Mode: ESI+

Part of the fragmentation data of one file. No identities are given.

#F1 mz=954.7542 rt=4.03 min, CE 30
(158.9641 351), (216.9226 999), (226.8385 117), (226.8428 256), (226.8441 299), (226.8492 439), (226.8551 342), (226.8598 196),
(226.9514 826), (342.8687 182), (352.8976 335), (410.8560 189), (420.8847 106), (682.8056 579), (692.8342 147), (750.7932 516),
(818.7797 490), (886.7675 159)

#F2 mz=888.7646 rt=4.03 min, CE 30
(158.9641 468), (216.9227 707), (218.9196 539), (226.8432 653), (226.8517 999), (226.8592 237), (226.9514 870), (344.8658 165),
(352.8979 122), (354.8953 119), (412.8534 112), (548.8284 115), (616.8152 497), (624.8469 83), (626.8443 79), (684.8029 709),
(752.7903 631), (820.7787 208)

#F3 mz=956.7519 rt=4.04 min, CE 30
(158.9641 477), (216.9227 715), (218.9196 526), (226.8406 208), (226.8436 396), (226.8492 446), (226.8535 406), (226.8567 236),
(226.8598 161), (226.9514 999), (344.8658 176), (352.8978 174), (354.8948 139), (412.8534 185), (684.8029 705), (752.7905 647),
(820.7780 587), (888.7652 185)

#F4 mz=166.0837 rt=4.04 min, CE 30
(58.0652 6), (100.1121 26), (120.0808 41), (124.0869 13), (166.0838 999)

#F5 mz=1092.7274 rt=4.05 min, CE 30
(158.9641 429), (216.9225 600), (218.9196 450), (226.8405 276), (226.8449 465), (226.8500 453), (226.8527 404), (226.8564 361),
(226.9514 999), (344.8659 187), (352.8974 228), (354.8947 191), (412.8532 337), (752.7907 244), (820.7775 603), (888.7643 553),
(956.7521 532), (1024.7394 213)

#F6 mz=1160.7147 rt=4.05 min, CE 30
(158.9642 371), (216.9227 447), (218.9197 339), (226.8391 244), (226.8441 138), (226.8474 999), (226.8549 837), (226.9513 718),
(344.8656 138), (352.8978 226), (354.8947 171), (412.8529 266), (420.8844 150), (752.7906 148), (888.7646 486), (956.7523 388),
(1024.7388 388), (1092.7260 161)

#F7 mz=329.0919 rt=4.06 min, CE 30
(86.9929 60), (134.0188 389), (158.0300 54), (176.0405 999), (226.8552 60), (329.0917 482)

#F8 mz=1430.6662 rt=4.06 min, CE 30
(158.9638 136), (216.9227 358), (226.8239 83), (226.8345 127), (226.8489 999), (226.9510 324), (352.8981 87), (410.8562 111),
(420.8845 223), (488.8734 71), (546.8297 72), (1022.7433 114), (1090.7252 99), (1158.7177 296), (1226.7048 225), (1294.6881 262),
(1362.6772 106)

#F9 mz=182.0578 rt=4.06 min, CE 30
(98.0965 415), (110.0576 999), (120.0783 608), (182.0576 377)

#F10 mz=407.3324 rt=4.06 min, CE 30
(89.0598 92), (226.8454 389), (361.3271 175), (407.3323 999)

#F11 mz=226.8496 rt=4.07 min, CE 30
(90.9767 999), (158.9641 339), (226.8459 87), (226.8499 89)

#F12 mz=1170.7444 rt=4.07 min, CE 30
(158.9642 470), (216.9227 122), (218.9195 423), (226.8405 346), (226.8427 571), (226.8496 628), (226.8515 788), (226.8587 339),
(226.9515 999), (354.8947 362), (362.9265 247), (422.8821 350), (762.8199 201), (830.8073 219), (898.7942 751), (966.7812 420),
(1034.7694 462), (1102.7571 164)

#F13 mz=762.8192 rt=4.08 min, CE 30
(82.9450 388), (90.9767 796), (158.9640 404), (216.9226 66), (218.9194 632), (226.8390 134), (226.8450 406), (226.8490 616),
(226.8546 329), (226.8604 97), (226.9514 999), (354.8947 104), (422.8824 163), (490.8698 347), (498.9009 103), (558.8571 363),
(626.8447 426), (694.8323 192)

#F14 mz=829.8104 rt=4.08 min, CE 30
(90.9767 649), (158.9641 450), (216.9225 480), (226.8407 309), (226.8446 364), (226.8493 442), (226.8517 422), (226.8541 354),
(226.8570 367), (226.9513 999), (227.9547 170), (352.8975 126), (362.9264 131), (430.9135 123), (556.8587 126), (557.8627 153),
(625.8504 173), (693.8370 214)

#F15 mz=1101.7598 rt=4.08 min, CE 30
(158.9642 483), (216.9226 442), (226.8392 181), (226.8414 233), (226.8445 331), (226.8489 148), (226.8556 328), (226.8595 183),
(226.9514 999), (352.8977 241), (362.9265 181), (420.8848 193), (692.8342 141), (760.8214 138), (828.8092 197), (829.8124 238),
(897.7974 223), (965.7853 223)

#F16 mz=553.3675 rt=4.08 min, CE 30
(226.8511 999), (553.3680 935)

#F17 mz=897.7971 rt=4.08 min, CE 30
(158.9641 517), (216.9226 513), (226.8383 117), (226.8421 276), (226.8454 449), (226.8490 537), (226.8545 351), (226.8589 225),
(226.9514 999), (227.9549 178), (352.8979 168), (362.9264 130), (420.8849 108), (624.8482 139), (625.8511 182), (692.8341 132),
(693.8377 225), (761.8250 216)

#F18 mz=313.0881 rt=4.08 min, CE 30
(116.0470 446), (134.0187 24), (160.0369 999), (176.0407 65), (177.0443 82), (182.0788 106), (268.2633 43), (313.0883 176)

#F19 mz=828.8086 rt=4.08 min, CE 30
(90.9767 691), (158.9641 462), (216.9226 726), (226.8417 180), (226.8448 267), (226.8489 358), (226.8519 187), (226.8552 204),
(226.8585 112), (226.9514 999), (352.8976 187), (420.8848 153), (430.9135 91), (488.8724 100), (556.8596 452), (624.8471 356),
(692.8345 538), (760.8220 151)

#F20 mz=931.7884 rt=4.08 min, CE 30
(158.9641 472), (216.9229 294), (226.8388 614), (226.8564 999), (226.9516 754), (430.9144 152)

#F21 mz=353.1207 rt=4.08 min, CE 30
(138.0548 34), (174.0913 86), (177.0656 19), (186.0911 54), (188.1072 35), (214.0860 19), (216.1017 70), (226.8489 53),
(233.1281 23), (288.1234 37), (306.1337 29), (324.1437 30), (336.1441 46), (353.1209 999)

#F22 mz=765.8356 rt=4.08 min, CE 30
(80.9481 140), (90.9768 714), (158.9643 492), (216.9225 270), (226.8460 999), (226.8616 155), (226.9516 954), (352.8974 109),
(362.9264 207), (420.8866 111), (430.9142 155), (692.8351 108)

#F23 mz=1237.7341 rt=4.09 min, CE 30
(158.9641 522), (216.9226 488), (226.8382 280), (226.8407 394), (226.8455 588), (226.8501 666), (226.8556 526), (226.8598 272),
(226.9514 999), (352.8976 332), (362.9263 203), (420.8848 343), (896.7961 187), (964.7837 306), (965.7851 240), (1032.7716 238),
(1033.7725 271), (1101.7596 258)

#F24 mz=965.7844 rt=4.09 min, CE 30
(158.9641 513), (216.9226 466), (218.9199 74), (226.8389 243), (226.8421 429), (226.8565 511), (226.9514 999), (227.9550 130),
(352.8978 172), (362.9264 122), (420.8855 118), (430.9138 93), (624.8477 90), (692.8347 215), (693.8372 267), (760.8222 127),
(761.8257 225), (829.8120 169)

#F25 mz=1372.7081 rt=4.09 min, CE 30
(158.9642 499), (216.9226 589), (226.8445 504), (226.8510 548), (226.8547 312), (226.8607 149), (226.9514 999), (352.8977 410),
(362.9265 281), (420.8847 644), (430.9136 336), (488.8720 245), (964.7836 227), (1032.7700 279), (1100.7594 783), (1168.7460 576),
(1236.7339 574), (1304.7209 167)

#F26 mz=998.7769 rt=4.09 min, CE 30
(158.9641 267), (216.9226 276), (226.8266 67), (226.8370 192), (226.8416 317), (226.8492 999), (226.8540 561), (226.8578 261),
(226.9514 530), (352.8979 79), (362.9264 94), (420.8849 114), (430.9138 99), (828.8095 76), (862.8032 74), (896.7941 76)

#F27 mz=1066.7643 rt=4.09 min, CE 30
(158.9641 288), (216.9226 259), (226.8239 111), (226.8262 100), (226.8357 154), (226.8386 275), (226.8491 999), (226.8527 948),
(226.8546 943), (226.9513 646), (362.9265 122), (420.8852 135), (556.8602 87), (862.8024 117), (896.7956 152), (930.7882 198),
(964.7822 160), (998.7778 88)

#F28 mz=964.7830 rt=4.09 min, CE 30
(158.9641 460), (216.9226 597), (226.8396 105), (226.8423 176), (226.8444 182), (226.8482 252), (226.8540 225), (226.8587 102),
(226.9514 999), (352.8976 325), (362.9263 139), (420.8848 165), (556.8596 90), (624.8473 134), (692.8344 674), (760.8220 415),
(828.8088 349), (896.7953 119)

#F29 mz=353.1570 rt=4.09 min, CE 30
(80.9479 983), (90.9766 999), (148.9345 41), (158.9639 241), (174.0905 42), (186.0904 36), (216.1007 47), (216.9224 669),
(226.8522 77), (226.9514 451), (288.1219 29), (306.1331 31), (336.1422 34), (353.1550 572)

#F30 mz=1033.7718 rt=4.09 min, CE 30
(158.9641 409), (216.9226 430), (226.8397 190), (226.8426 223), (226.8453 430), (226.8492 329), (226.8547 374), (226.8604 115),
(226.9514 999), (227.9549 106), (352.8976 203), (362.9261 122), (420.8849 133), (692.8344 115), (760.8217 226), (761.8255 174),
(829.8117 152), (897.7979 158)

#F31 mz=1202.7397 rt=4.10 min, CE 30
(158.9638 326), (216.9227 266), (226.8426 999), (226.8585 543), (226.9515 481), (964.7805 128), (998.7792 179), (1032.7750 266),
(1066.7631 258)

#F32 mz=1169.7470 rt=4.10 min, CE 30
(158.9642 457), (216.9227 434), (226.8425 349), (226.8492 527), (226.8536 440), (226.8580 318), (226.9515 999), (352.8976 304),
(362.9267 210), (420.8850 295), (760.8215 187), (828.8087 153), (896.7972 333), (897.8000 241), (964.7833 177), (965.7845 206),
(1032.7711 179), (1033.7729 280)

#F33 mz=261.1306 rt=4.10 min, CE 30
(216.1021 44), (226.8487 86), (226.8519 88), (261.1309 999)

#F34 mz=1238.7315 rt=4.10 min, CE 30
(158.9641 529), (216.9227 171), (218.9195 320), (226.8383 139), (226.8407 176), (226.8431 298), (226.8461 415), (226.8497 443),
(226.8562 283), (226.9514 999), (354.8946 275), (362.9261 221), (422.8820 329), (430.9136 162), (898.7939 228), (966.7811 429),
(1034.7693 314), (1102.7561 376)

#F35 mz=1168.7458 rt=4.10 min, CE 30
(158.9642 541), (216.9226 518), (226.8407 176), (226.8447 288), (226.8493 347), (226.8539 272), (226.8583 210), (226.9514 999),
(352.8975 461), (362.9262 245), (420.8848 404), (430.9136 143), (760.8220 247), (828.8088 232), (896.7960 642), (964.7829 395),
(1032.7715 499), (1100.7583 138)

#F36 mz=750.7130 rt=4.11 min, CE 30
(80.9480 490), (196.8651 257), (198.8621 180), (226.8380 337), (226.8553 829), (254.8238 233), (256.8208 237), (428.6988 305),
(430.6965 999), (432.6941 507), (483.7005 277), (485.6978 222), (536.7026 139), (538.7007 227)

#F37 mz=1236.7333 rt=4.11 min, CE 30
(158.9642 501), (216.9226 460), (226.8388 150), (226.8416 242), (226.8449 334), (226.8490 403), (226.8546 313), (226.8579 235),
(226.9514 999), (352.8976 429), (362.9263 243), (420.8848 513), (430.9138 185), (828.8088 236), (896.7963 274), (964.7834 575),
(1032.7711 453), (1100.7590 484)

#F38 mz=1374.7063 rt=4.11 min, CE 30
(158.9641 333), (216.9226 171), (218.9196 240), (226.8266 126), (226.8366 280), (226.8536 999), (226.9515 802), (354.8948 191),
(362.9257 182), (420.8851 133), (422.8816 212), (430.9139 166), (966.7838 146), (1034.7716 122), (1102.7588 379), (1170.7438 269),
(1237.7340 106), (1238.7311 274)

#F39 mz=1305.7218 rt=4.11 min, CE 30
(158.9641 473), (216.9227 430), (226.8421 346), (226.8445 459), (226.8490 511), (226.8541 335), (226.8595 194), (226.9514 999),
(352.8978 236), (362.9262 185), (420.8849 329), (896.7966 151), (1032.7704 271), (1033.7734 210), (1100.7594 179), (1101.7596 260),
(1135.7510 180), (1169.7469 323)

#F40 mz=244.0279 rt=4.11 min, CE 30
(86.9929 44), (107.9669 44), (134.0189 306), (176.0406 999), (226.0683 162), (226.8404 59), (226.8576 63)

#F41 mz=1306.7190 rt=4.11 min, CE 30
(158.9641 370), (216.9226 142), (218.9195 241), (226.8351 182), (226.8421 652), (226.8493 999), (226.8522 942), (226.8611 399),
(226.9514 726), (354.8951 201), (362.9265 163), (422.8822 283), (430.9138 197), (898.7944 167), (966.7820 191), (1034.7688 388),
(1102.7565 314), (1170.7476 300)

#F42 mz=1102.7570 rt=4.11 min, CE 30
(158.9641 466), (216.9226 140), (218.9196 444), (226.8398 167), (226.8427 239), (226.8461 300), (226.8501 443), (226.8552 281),
(226.8586 149), (226.9514 999), (354.8947 313), (362.9264 211), (422.8821 243), (694.8328 177), (762.8199 201), (830.8070 525),
(898.7941 333), (966.7815 304)

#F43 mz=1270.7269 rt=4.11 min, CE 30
(158.9642 135), (216.9230 111), (226.8191 75), (226.8449 999), (226.8621 237), (226.8713 110), (226.9513 343), (1032.7656 88),
(1066.7665 171), (1100.7559 193), (1134.7538 171), (1168.7432 97)

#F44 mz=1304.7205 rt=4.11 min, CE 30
(158.9642 524), (216.9226 529), (226.8419 279), (226.8443 355), (226.8483 438), (226.8535 386), (226.8567 255), (226.9514 999),
(352.8975 422), (362.9265 294), (420.8849 564), (430.9138 253), (488.8723 183), (896.7962 245), (964.7841 248), (1032.7712 655),
(1100.7588 521), (1168.7458 573)

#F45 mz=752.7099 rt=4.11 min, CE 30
(80.9480 787), (82.9450 245), (196.8649 238), (198.8624 266), (226.8439 442), (226.8592 126), (254.8239 237), (256.8206 402),
(258.8180 104), (428.6994 132), (430.6971 884), (432.6938 999), (434.6903 332), (483.7014 191), (485.6969 439), (487.6947 154),
(538.7006 257), (540.6984 175)

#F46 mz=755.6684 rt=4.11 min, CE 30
(80.9479 529), (138.9064 139), (196.8651 335), (198.8622 190), (226.8424 460), (226.8599 248), (254.8236 559), (256.8207 533),
(370.7413 197), (372.7377 370), (374.7352 100), (486.6588 271), (488.6555 999), (490.6521 625), (541.6586 416), (543.6548 376),
(594.6610 169), (596.6590 177)

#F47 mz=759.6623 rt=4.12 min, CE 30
(80.9480 684), (82.9451 286), (196.8651 226), (198.8622 382), (200.8594 191), (226.8491 320), (254.8234 215), (256.8208 714),
(258.8178 448), (372.7377 259), (374.7349 342), (376.7326 169), (488.6557 239), (490.6523 999), (543.6555 479), (545.6523 547),
(547.6481 236), (598.6559 255)

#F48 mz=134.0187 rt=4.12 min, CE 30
(44.0495 241), (91.0582 187), (92.0592 999), (134.0189 510)

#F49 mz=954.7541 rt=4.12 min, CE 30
(158.9640 347), (206.8939 73), (216.9224 999), (226.8419 168), (226.8582 133), (226.9513 799), (284.9094 75), (342.8687 187),
(352.8973 269), (410.8556 186), (420.8849 95), (614.8173 81), (682.8050 491), (692.8354 105), (750.7929 489), (760.8199 56),
(818.7798 412), (886.7676 128)

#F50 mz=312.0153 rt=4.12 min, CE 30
(86.9930 48), (134.0188 272), (158.0301 55), (176.0406 999), (226.8517 23), (244.0280 159), (312.0157 31)

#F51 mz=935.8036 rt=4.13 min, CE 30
(158.9641 422), (216.9226 179), (226.8392 260), (226.8440 473), (226.8466 591), (226.8491 744), (226.8535 611), (226.8553 358),
(226.8589 264), (226.9514 999), (352.8976 133), (362.9263 200), (420.8849 177), (430.9139 283), (488.8724 72), (556.8600 92),
(566.8887 75), (624.8467 69)

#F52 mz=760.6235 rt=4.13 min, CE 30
(80.9480 817), (82.9451 194), (196.8651 365), (198.8622 324), (226.8387 211), (226.8564 358), (254.8235 334), (256.8205 332),
(312.7820 154), (314.7794 199), (428.6996 191), (430.6967 632), (432.6942 284), (544.6159 189), (546.6140 910), (548.6111 999),
(599.6169 297), (601.6146 404)

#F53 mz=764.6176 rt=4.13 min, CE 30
(80.9480 819), (82.9451 377), (196.8650 242), (198.8622 414), (200.8593 141), (226.8537 457), (254.8237 158), (256.8207 370),
(258.8175 200), (316.7768 136), (430.6964 223), (432.6935 578), (434.6912 320), (548.6108 657), (550.6078 999), (552.6046 361),
(603.6118 387), (605.6080 222)

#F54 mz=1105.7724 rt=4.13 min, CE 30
(158.9641 427), (216.9224 225), (226.8480 458), (226.8647 69), (226.9513 999), (352.8987 93), (362.9261 186), (420.8849 138),
(430.9140 224), (488.8725 67), (556.8600 127), (624.8459 85), (867.8183 93), (901.8101 161), (935.8030 246), (969.7970 264),
(1003.7901 172), (1037.7832 71)

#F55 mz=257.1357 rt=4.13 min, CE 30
(80.9480 419), (82.9450 134), (93.0117 32), (120.9873 24), (138.9064 35), (140.0682 49), (140.9035 41), (196.8651 27),
(198.8621 75), (212.2010 113), (226.8443 57), (226.8489 123), (226.8521 68), (226.8549 48), (257.1357 999)

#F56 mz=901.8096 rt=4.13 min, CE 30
(158.9641 467), (216.9226 212), (226.8378 71), (226.8406 160), (226.8445 257), (226.8492 299), (226.8536 357), (226.8563 301),
(226.8584 154), (226.9514 999), (352.8978 123), (362.9265 222), (420.8849 168), (430.9135 218), (488.8722 59), (498.9012 72),
(556.8594 59), (896.7961 59)

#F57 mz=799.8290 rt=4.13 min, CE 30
(90.9768 710), (158.9640 505), (216.9225 239), (226.8383 124), (226.8398 252), (226.8429 265), (226.8460 554), (226.8495 417),
(226.8522 336), (226.8553 436), (226.8597 119), (226.9514 999), (352.8978 150), (362.9264 205), (420.8851 158), (430.9138 170),
(692.8354 61), (760.8212 95)

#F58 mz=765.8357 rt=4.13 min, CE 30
(80.9479 116), (90.9767 710), (158.9641 485), (216.9226 264), (226.8411 137), (226.8448 396), (226.8499 470), (226.8541 75),
(226.8594 131), (226.9514 999), (352.8978 160), (362.9265 178), (420.8849 135), (430.9138 167), (488.8732 49), (498.9005 54),
(692.8336 70), (760.8200 83)

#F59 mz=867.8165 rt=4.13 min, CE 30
(90.9768 624), (158.9641 481), (216.9225 225), (226.8383 99), (226.8412 145), (226.8435 314), (226.8499 424), (226.8526 303),
(226.8555 192), (226.8579 134), (226.8602 109), (226.9514 999), (352.8976 122), (362.9261 226), (420.8849 177), (430.9139 221),
(488.8721 64), (556.8599 71)

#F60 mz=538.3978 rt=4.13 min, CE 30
(226.8382 170), (226.8489 354), (226.8555 345), (538.3978 999)

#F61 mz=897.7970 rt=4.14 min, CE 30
(158.9641 466), (216.9226 455), (226.8426 313), (226.8466 430), (226.8601 165), (226.9514 999), (227.9550 143), (352.8976 159),
(362.9268 112), (420.8847 99), (430.9142 80), (488.8713 66), (624.8466 113), (625.8516 129), (692.8357 125), (693.8372 169),
(760.8247 65), (761.8245 201)

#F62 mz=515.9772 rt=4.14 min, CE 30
(134.0188 200), (158.0301 47), (176.0406 999), (226.8403 48), (226.8492 152), (226.8561 73), (244.0280 132), (312.0155 424),
(380.0035 121), (447.9902 75), (515.9778 25)

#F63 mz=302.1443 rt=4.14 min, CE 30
(226.8447 365), (302.1441 999)

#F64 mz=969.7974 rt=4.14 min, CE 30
(158.9641 430), (216.9226 239), (226.8401 243), (226.8444 530), (226.8491 718), (226.8550 541), (226.8592 233), (226.8624 115),
(226.9514 999), (352.8974 98), (362.9264 176), (420.8847 169), (430.9135 205), (488.8732 60), (498.9011 58), (556.8596 74),
(566.8887 62), (833.8245 56)

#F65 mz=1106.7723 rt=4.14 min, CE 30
(158.9642 457), (216.9230 207), (226.8437 957), (226.8612 444), (226.9514 999), (362.9259 159), (420.8838 126), (430.9129 205),
(498.8998 105), (868.8151 113), (902.8065 116), (936.8056 125), (970.7969 118), (1004.7903 128)

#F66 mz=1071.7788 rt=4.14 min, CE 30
(158.9641 429), (216.9227 225), (226.8403 157), (226.8452 447), (226.8492 343), (226.8517 468), (226.8569 212), (226.9514 999),
(352.8978 80), (362.9261 152), (420.8850 156), (430.9139 211), (556.8596 110), (624.8467 74), (867.8153 133), (901.8111 201),
(935.8044 193), (969.7958 114)

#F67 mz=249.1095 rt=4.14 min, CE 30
(226.8491 572), (249.1105 999)

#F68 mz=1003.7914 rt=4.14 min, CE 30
(158.9641 474), (216.9227 238), (226.8388 154), (226.8435 354), (226.8490 377), (226.8542 431), (226.8571 241), (226.8602 109),
(226.9514 999), (352.8974 113), (362.9265 227), (420.8848 186), (430.9138 233), (488.8725 93), (498.9016 77), (556.8600 105),
(867.8165 94), (901.8124 96)

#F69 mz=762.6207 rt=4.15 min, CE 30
(80.9480 739), (82.9450 294), (196.8652 312), (198.8621 350), (226.8402 144), (226.8597 120), (254.8239 207), (256.8207 355),
(258.8176 130), (314.7793 164), (430.6964 381), (432.6939 495), (434.6902 121), (546.6136 381), (548.6108 999), (550.6078 625),
(601.6143 311), (603.6103 244)

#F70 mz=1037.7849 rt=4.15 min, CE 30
(158.9641 470), (216.9227 218), (226.8379 127), (226.8425 345), (226.8459 361), (226.8491 579), (226.8523 572), (226.8553 304),
(226.8584 198), (226.9513 999), (352.8977 111), (362.9264 201), (420.8849 174), (430.9136 213), (556.8587 135), (867.8172 120),
(901.8102 196), (935.8022 120)

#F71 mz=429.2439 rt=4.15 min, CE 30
(160.0968 999), (193.0970 222), (211.1076 49), (226.8539 65), (235.1187 43), (252.1454 175), (270.1560 713), (429.2452 339)

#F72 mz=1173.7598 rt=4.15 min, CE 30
(158.9642 424), (216.9229 258), (226.8403 320), (226.8423 544), (226.8495 760), (226.8531 349), (226.8568 528), (226.8609 225),
(226.9514 999), (362.9269 172), (430.9138 150), (692.8368 131), (935.8040 226), (969.7980 279), (1003.7919 346), (1037.7863 325),
(1071.7804 169), (1105.7728 119)

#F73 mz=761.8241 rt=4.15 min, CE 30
(80.9480 397), (90.9768 982), (158.9641 485), (216.9226 550), (226.8399 290), (226.8456 619), (226.8575 405), (226.8624 132),
(226.9516 999), (227.9550 248), (352.8979 132), (420.8847 156), (488.8713 203), (489.8756 231), (556.8586 135), (557.8644 179),
(625.8506 275), (693.8392 140)

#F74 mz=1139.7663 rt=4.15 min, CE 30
(158.9642 380), (216.9226 181), (226.8372 171), (226.8410 372), (226.8445 470), (226.8492 763), (226.8542 508), (226.8589 268),
(226.9514 999), (362.9262 190), (420.8850 114), (430.9139 198), (867.8156 103), (901.8106 167), (935.8038 314), (969.7964 261),
(1003.7913 242), (1037.7850 154)
